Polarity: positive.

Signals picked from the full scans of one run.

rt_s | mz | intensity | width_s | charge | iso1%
367 | 669.187 | 1.5e1 | 5 | - | -
369 | 630.141 | 1.8e1 | 3 | - | -
370 | 171.999 | 1.2e1 | 6 | - | -
370 | 100.513 | 1.5e1 | 4 | - | -
371 | 186.960 | 3.7e1 | 16 | - | -
372 | 128.954 | 4.2e1 | 17 | - | -
374 | 775.227 | 1.3e1 | 4 | - | -
374 | 342.319 | 3.4e1 | 4 | - | -
374 | 558.183 | 2.2e1 | 4 | - | -
374 | 801.227 | 2.0e1 | 5 | - | -
374 | 185.987 | 1.2e1 | 4 | - | -
375 | 182.980 | 1.7e1 | 5 | - | -
375 | 690.213 | 2.3e1 | 6 | - | -
376 | 690.202 | 1.9e1 | 3 | - | -
376 | 1048.222 | 1.8e1 | 7 | - | -
376 | 155.005 | 3.1e1 | 10 | - | -
376 | 111.986 | 2.2e1 | 3 | - | -
376 | 287.061 | 1.3e1 | 5 | - | -
377 | 102.094 | 2.1e1 | 12 | - | -
377 | 158.003 | 1.9e1 | 13 | - | -
378 | 689.212 | 5.7e1 | 5 | - | -
378 | 301.260 | 2.1e1 | 3 | - | -
379 | 186.963 | 3.5e1 | 8 | - | -
379 | 331.082 | 2.4e1 | 4 | - | -
379 | 670.190 | 1.5e1 | 4 | - | -
380 | 161.137 | 2.8e1 | 6 | - | -
380 | 399.203 | 3.5e1 | 3 | - | -
380 | 110.019 | 1.9e1 | 10 | - | -
381 | 431.137 | 5.3e1 | 6 | - | -
381 | 197.158 | 3.5e1 | 4 | - | -
381 | 481.320 | 2.1e1 | 3 | - | -
381 | 433.135 | 1.4e1 | 5 | - | -
382 | 1461.877 | 1.8e1 | 4 | - | -
382 | 439.113 | 1.3e1 | 3 | - | -
382 | 457.116 | 4.2e1 | 7 | - | -
383 | 669.192 | 5.9e1 | 6 | - | -
383 | 802.231 | 5.0e1 | 6 | - | -
383 | 475.131 | 3.0e1 | 5 | - | -
383 | 344.214 | 1.6e1 | 5 | - | -
383 | 185.990 | 1.3e1 | 4 | - | -
383 | 699.197 | 1.2e1 | 4 | - | -
383 | 824.299 | 4.3e1 | 5 | - | -
384 | 255.216 | 4.1e1 | 2 | - | -
384 | 281.239 | 3.0e1 | 4 | - | -
384 | 803.216 | 2.7e1 | 5 | - | -
384 | 100.510 | 1.6e1 | 28 | - | -
384 | 574.180 | 1.5e1 | 6 | - | -
385 | 775.212 | 1.8e1 | 3 | - | -
385 | 764.253 | 5.5e1 | 7 | - | -
385 | 832.170 | 3.1e1 | 5 | - | -
385 | 810.273 | 3.1e1 | 5 | - | -
385 | 760.210 | 2.3e1 | 4 | - | -
386 | 778.235 | 5.7e1 | 6 | 1 | 62
386 | 177.059 | 4.3e1 | 8 | - | -
386 | 806.711 | 2.3e1 | 3 | - | -
386 | 1575.515 | 1.9e1 | 3 | - | -
386 | 656.109 | 1.5e1 | 5 | - | -
386 | 556.158 | 4.6e1 | 6 | - | -
386 | 803.237 | 3.0e1 | 4 | - | -
386 | 185.986 | 1.6e1 | 3 | - | -
386 | 1540.442 | 1.1e1 | 3 | - | -
387 | 195.142 | 2.5e1 | 5 | - | -
387 | 166.086 | 1.8e1 | 5 | - | -
387 | 155.001 | 2.9e1 | 4 | - | -
388 | 112.020 | 2.5e1 | 6 | - | -
388 | 111.987 | 1.6e1 | 5 | - | -
389 | 139.991 | 1.4e1 | 4 | - | -
390 | 128.956 | 4.4e1 | 7 | - | -
390 | 186.963 | 3.4e1 | 5 | - | -
390 | 201.013 | 2.1e1 | 8 | - | -
390 | 896.259 | 1.2e1 | 4 | - | -
390 | 731.235 | 1.2e1 | 5 | - | -
390 | 729.210 | 3.9e1 | 6 | - | -
390 | 112.016 | 2.3e1 | 4 | - | -
391 | 405.124 | 2.5e1 | 6 | - | -
391 | 847.262 | 1.6e1 | 5 | - | -
392 | 896.278 | 1.4e1 | 4 | - | -
393 | 331.089 | 1.1e1 | 5 | - | -
394 | 182.985 | 2.1e1 | 4 | - | -
395 | 115.966 | 2.1e1 | 11 | - | -
395 | 102.093 | 2.0e1 | 12 | - | -
395 | 158.009 | 2.0e1 | 5 | - | -
395 | 567.317 | 2.0e1 | 5 | - | -
396 | 112.017 | 3.3e1 | 19 | - | -
396 | 111.985 | 1.7e1 | 5 | - | -
396 | 115.972 | 1.9e1 | 5 | - | -
397 | 110.022 | 1.9e1 | 12 | - | -
397 | 550.309 | 1.3e1 | 6 | - | -
397 | 111.520 | 1.2e1 | 13 | - | -
398 | 100.510 | 1.9e1 | 12 | - | -
398 | 567.326 | 1.8e1 | 5 | - | -
399 | 549.305 | 2.6e1 | 3 | - | -
400 | 186.961 | 3.2e1 | 8 | - | -
400 | 800.284 | 2.3e1 | 7 | - | -
401 | 201.009 | 2.1e1 | 8 | - | -
401 | 182.987 | 2.5e1 | 4 | - | -
403 | 102.094 | 2.3e1 | 11 | - | -
403 | 838.277 | 1.5e1 | 4 | - | -
403 | 158.008 | 1.9e1 | 5 | - | -
404 | 557.165 | 2.0e1 | 5 | - | -
405 | 142.964 | 1.3e1 | 4 | - | -
406 | 128.954 | 4.6e1 | 19 | - | -
406 | 155.002 | 3.6e1 | 4 | - | -
406 | 155.006 | 2.8e1 | 5 | - | -
406 | 100.511 | 1.5e1 | 3 | - | -
407 | 803.256 | 1.6e1 | 5 | - | -
408 | 169.984 | 1.5e1 | 9 | - | -
410 | 115.966 | 2.6e1 | 7 | - | -
410 | 185.985 | 1.7e1 | 7 | - | -
411 | 130.971 | 4.4e1 | 45 | - | -
411 | 110.022 | 2.1e1 | 5 | - | -
411 | 186.963 | 4.1e1 | 8 | - | -
412 | 111.522 | 1.3e1 | 3 | - | -
413 | 130.968 | 3.9e1 | 6 | - | -
413 | 139.993 | 1.3e1 | 4 | - | -
414 | 158.004 | 1.7e1 | 7 | - | -
414 | 182.982 | 2.5e1 | 4 | - | -
415 | 111.983 | 2.0e1 | 23 | - | -
415 | 169.986 | 1.7e1 | 5 | - | -
415 | 599.182 | 2.0e1 | 3 | - | -
416 | 112.018 | 3.4e1 | 42 | - | -
417 | 600.304 | 1.6e1 | 2 | - | -
417 | 139.962 | 1.1e1 | 11 | - | -
418 | 112.961 | 1.1e1 | 5 | - | -
420 | 158.006 | 2.2e1 | 5 | - | -
421 | 143.966 | 1.2e1 | 5 | - | -
421 | 581.311 | 1.1e1 | 8 | - | -
421 | 100.510 | 2.2e1 | 24 | - | -
422 | 184.987 | 1.3e1 | 5 | - | -
422 | 182.983 | 2.0e1 | 7 | - | -
422 | 631.144 | 1.3e1 | 2 | - | -
422 | 601.315 | 1.3e1 | 5 | - | -
424 | 557.169 | 3.0e1 | 9 | - | -
424 | 498.158 | 1.5e1 | 7 | - | -
424 | 114.975 | 1.1e1 | 10 | - | -
425 | 330.078 | 1.4e1 | 7 | - | -
426 | 186.960 | 2.9e1 | 10 | - | -
426 | 135.124 | 1.3e1 | 4 | - | -
426 | 365.139 | 3.8e1 | 3 | - | -
426 | 346.264 | 2.1e1 | 2 | - | -
426 | 714.064 | 1.6e1 | 4 | - | -
427 | 158.010 | 1.9e1 | 7 | - | -
428 | 149.135 | 3.3e1 | 5 | - | -
428 | 360.287 | 4.3e1 | 4 | - | -
429 | 374.299 | 2.7e1 | 6 | - | -
429 | 201.011 | 2.5e1 | 19 | - | -
429 | 182.989 | 2.0e1 | 5 | - | -
429 | 169.980 | 1.4e1 | 5 | - | -
429 | 294.215 | 5.4e1 | 4 | - | -
430 | 712.373 | 4.1e1 | 2 | - | -
430 | 110.020 | 2.0e1 | 15 | - | -
430 | 714.389 | 2.0e1 | 5 | - | -
431 | 1461.267 | 1.5e1 | 4 | - | -
431 | 133.107 | 2.1e1 | 7 | - | -
431 | 139.987 | 1.3e1 | 5 | - | -
432 | 213.151 | 3.2e1 | 4 | - | -
432 | 235.173 | 3.2e1 | 9 | - | -
432 | 155.000 | 2.9e1 | 3 | - | -
432 | 505.352 | 2.0e1 | 4 | - | -
432 | 487.345 | 1.3e1 | 4 | - | -
433 | 385.158 | 5.4e1 | 10 | 1 | 40
433 | 714.377 | 4.1e1 | 5 | - | -
433 | 352.227 | 4.1e1 | 7 | - | -
433 | 159.120 | 4.1e1 | 5 | - | -
433 | 257.194 | 3.3e1 | 4 | - | -
433 | 346.260 | 3.0e1 | 8 | - | -
433 | 311.224 | 2.7e1 | 5 | - | -
433 | 196.147 | 2.5e1 | 5 | - | -
433 | 266.067 | 6.1e1 | 11 | - | -
433 | 681.426 | 3.0e1 | 5 | - | -
433 | 603.430 | 1.9e1 | 3 | - | -
433 | 621.445 | 1.7e1 | 3 | - | -
433 | 585.412 | 1.1e1 | 5 | - | -
434 | 267.072 | 3.0e1 | 4 | - | -
434 | 362.137 | 1.6e1 | 3 | - | -
435 | 557.174 | 3.6e1 | 6 | 1 | 45
435 | 497.146 | 4.5e1 | 7 | 1 | 39
435 | 115.967 | 1.4e1 | 4 | - | -
436 | 110.019 | 2.4e1 | 7 | - | -
436 | 158.005 | 1.7e1 | 3 | - | -
437 | 102.093 | 2.3e1 | 8 | - | -
438 | 201.016 | 1.9e1 | 4 | - | -
438 | 143.965 | 1.8e1 | 6 | - | -
438 | 364.146 | 1.3e1 | 3 | - | -
439 | 184.989 | 1.3e1 | 3 | - | -
439 | 182.987 | 2.6e1 | 7 | - | -
440 | 100.512 | 2.1e1 | 4 | - | -
442 | 110.022 | 2.4e1 | 5 | - | -
442 | 115.969 | 1.9e1 | 12 | - | -
443 | 100.509 | 1.9e1 | 25 | - | -
443 | 111.523 | 1.2e1 | 11 | - | -
443 | 186.961 | 4.1e1 | 17 | - | -
443 | 111.984 | 2.9e1 | 7 | - | -
444 | 185.991 | 2.1e1 | 12 | - | -
444 | 159.970 | 1.4e1 | 5 | - | -
445 | 127.039 | 1.8e1 | 7 | - | -
447 | 323.086 | 2.9e1 | 5 | - | -
447 | 396.231 | 4.6e1 | 6 | - | -
447 | 110.020 | 2.3e1 | 18 | - | -
448 | 238.070 | 2.8e1 | 6 | - | -
